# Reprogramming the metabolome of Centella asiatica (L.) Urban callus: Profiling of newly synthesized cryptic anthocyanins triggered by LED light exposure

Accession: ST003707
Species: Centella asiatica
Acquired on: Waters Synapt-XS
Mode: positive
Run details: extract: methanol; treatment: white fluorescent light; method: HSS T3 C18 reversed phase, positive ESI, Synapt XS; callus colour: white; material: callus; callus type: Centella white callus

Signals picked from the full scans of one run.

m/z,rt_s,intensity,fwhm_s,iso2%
230.177,434,3.3e2,2,-
638.208,434,2.7e2,3,-
369.155,434,2.2e2,1,-
395.168,435,2.7e2,2,-
193.104,435,5.2e2,2,-
241.177,435,4.4e2,2,-
344.209,435,2.8e2,3,-
401.139,436,3.2e2,2,-
450.150,436,2.6e2,2,-
195.084,436,2.4e2,2,-
303.141,436,2.2e2,3,-
289.074,436,2.9e2,3,-
344.214,436,2.7e2,5,-
428.218,436,2.7e2,4,-
385.154,436,2.4e2,3,-
1069.333,436,2.3e2,1,-
392.253,436,3.4e2,3,-
274.203,436,8.1e2,3,-
1069.314,437,2.4e2,2,-
450.154,437,2.3e2,4,-
227.108,437,6.2e2,3,-
334.172,437,4.0e2,5,-
442.276,437,3.3e2,12,-
411.131,437,2.7e2,4,-
361.176,437,2.2e2,3,-
463.178,438,6.2e2,3,-
378.122,438,2.4e2,3,-
464.189,438,2.6e2,3,-
384.222,438,6.0e2,3,-
225.144,438,2.9e2,3,-
364.297,438,2.8e2,2,-
326.237,439,4.4e2,2,-
231.073,439,4.1e2,3,-
244.160,439,2.7e2,4,-
354.320,439,2.5e2,6,-
245.209,439,6.6e2,2,-
443.127,439,5.9e2,3,-
195.048,439,4.4e2,3,-
443.116,439,4.1e2,2,-
457.154,439,3.9e2,2,-
467.267,440,4.0e2,3,-
465.188,440,2.3e2,3,-
280.124,440,3.4e2,8,-
375.140,440,3.2e2,1,-
187.146,440,2.4e2,3,-
434.163,441,5.8e2,4,-
194.135,441,2.4e2,3,-
247.188,441,2.3e2,3,-
375.129,441,2.5e2,2,-
375.159,441,2.4e2,2,-
517.259,441,3.4e2,2,-
479.309,441,2.5e2,2,-
517.277,441,2.2e2,2,-
507.218,441,6.8e2,3,-
463.183,441,3.2e2,1,-
479.302,441,2.9e2,2,-
357.116,441,2.9e2,2,-
330.566,441,2.8e2,2,-
330.143,441,2.5e2,1,-
783.210,442,3.0e2,2,-
271.088,442,2.8e2,5,-
224.149,442,3.5e2,7,-
247.191,442,2.5e2,6,-
354.315,442,2.3e2,6,-
428.251,442,4.2e2,1,-
171.166,442,2.8e2,5,-
442.282,442,2.7e2,6,-
423.130,443,7.5e2,2,-
783.228,443,5.8e2,2,-
441.144,443,6.1e2,3,-
187.142,443,2.2e2,3,-
784.246,443,2.2e2,4,-
300.182,444,4.6e2,4,-
263.163,445,4.8e2,3,-
171.164,445,2.8e2,5,-
251.160,445,2.5e2,2,-
328.220,445,2.5e2,3,-
428.212,445,3.5e2,3,-
398.146,445,4.0e2,4,-
715.222,445,2.3e2,1,-
525.269,446,6.8e2,2,-
449.151,446,4.2e2,8,-
268.191,446,5.8e2,2,-
439.210,446,3.4e2,2,-
672.210,446,2.5e2,3,-
638.213,446,4.4e2,4,-
298.207,446,2.2e2,2,-
672.191,446,2.2e2,4,-
248.132,447,3.5e2,3,-
400.219,447,2.9e2,2,-
328.214,447,2.8e2,6,-
245.209,447,6.6e2,3,-
328.219,447,2.9e2,2,-
447.183,447,6.2e2,2,-
284.121,447,5.7e2,3,-
163.092,447,4.6e2,2,-
405.180,447,4.5e2,2,-
715.217,447,3.5e2,7,-
784.248,447,3.0e2,4,-
445.211,447,2.7e2,3,-
163.089,447,4.4e2,3,-
445.199,447,2.6e2,2,-
445.176,447,2.5e2,2,-
158.977,447,2.5e2,2,-
291.161,448,4.7e2,2,-
300.184,448,4.0e2,3,-
405.213,448,3.3e2,3,-
354.316,448,2.6e2,10,-
387.123,448,2.5e2,2,-
302.236,448,3.4e2,3,-
305.185,448,2.8e2,2,-
185.145,449,2.4e2,2,-
305.094,449,7.4e2,3,-
224.150,449,3.1e2,7,-
575.149,449,3.1e2,3,-
429.213,449,2.4e2,4,-
516.261,449,8.0e2,3,-
287.083,449,5.5e2,4,-
158.974,449,2.2e2,6,-
224.152,449,2.8e2,2,-
443.245,450,6.3e2,3,-
281.173,450,2.4e2,2,-
367.194,450,3.4e2,4,-
191.010,450,2.7e2,9,-
317.219,450,4.0e2,2,-
280.123,450,2.3e2,9,-
221.101,450,3.4e2,4,-
195.134,450,3.0e2,4,-
464.168,451,2.5e2,1,-
263.165,451,3.4e2,1,-
411.143,451,2.7e2,4,-
324.222,452,4.4e2,3,-
783.257,452,2.5e2,1,-
209.146,452,2.6e2,2,-
169.091,452,2.2e2,2,-
451.161,452,2.2e2,3,-
440.160,453,4.2e2,3,-
171.165,453,2.4e2,10,-
179.089,453,3.8e2,2,-
163.055,453,2.5e2,3,-
187.144,453,2.2e2,11,-
337.122,453,6.2e2,3,-
473.153,453,6.8e2,3,-
288.183,453,2.5e2,2,-
442.271,453,2.5e2,5,-
638.224,454,2.5e2,3,-
224.150,454,3.4e2,10,-
301.100,455,2.6e2,3,-
354.317,455,2.4e2,2,-
263.163,455,7.0e2,2,-
422.243,455,5.5e2,4,-
158.976,455,2.5e2,12,-
263.165,455,7.9e2,2,-
441.268,455,3.7e2,6,-
200.003,456,2.6e2,3,-
449.201,456,2.8e2,2,-
247.191,456,2.2e2,3,-
409.145,457,2.9e2,3,-
389.241,457,2.4e2,3,-
404.193,457,6.7e2,4,-
333.124,457,2.8e2,3,-
389.233,457,2.7e2,2,-
224.147,457,2.9e2,3,-
200.008,457,3.6e2,4,-
449.165,457,2.3e2,3,-
351.141,457,2.3e2,2,-
409.151,458,3.3e2,4,-
554.178,458,2.3e2,4,-
493.183,458,5.2e2,3,-
449.153,458,2.6e2,3,-
252.112,458,6.8e2,3,-
449.145,459,2.2e2,3,-
553.350,459,5.1e2,2,-
441.281,459,2.5e2,5,-
247.191,460,2.4e2,4,-
354.320,460,2.9e2,13,-
186.072,460,2.6e2,2,-
305.131,460,7.1e2,3,-
305.128,461,7.7e2,3,-
183.109,461,4.0e2,2,-
275.165,461,2.3e2,2,-
433.168,461,8.1e2,3,10
429.175,461,3.9e2,3,-
467.194,461,2.6e2,2,-
554.168,461,2.4e2,3,-
433.161,461,7.3e2,2,-
366.317,461,4.6e2,3,-
366.323,461,3.6e2,3,-
425.243,462,6.0e2,3,-
538.162,462,5.2e2,1,-
539.289,463,2.6e2,3,-
355.141,463,3.4e2,2,-
230.122,463,2.3e2,2,-
539.306,463,2.3e2,2,-
652.243,463,2.6e2,4,-
364.304,464,2.7e2,4,-
305.097,464,2.7e2,5,-
554.175,465,4.8e2,5,-
339.139,465,4.2e2,4,-
355.138,465,4.2e2,1,-
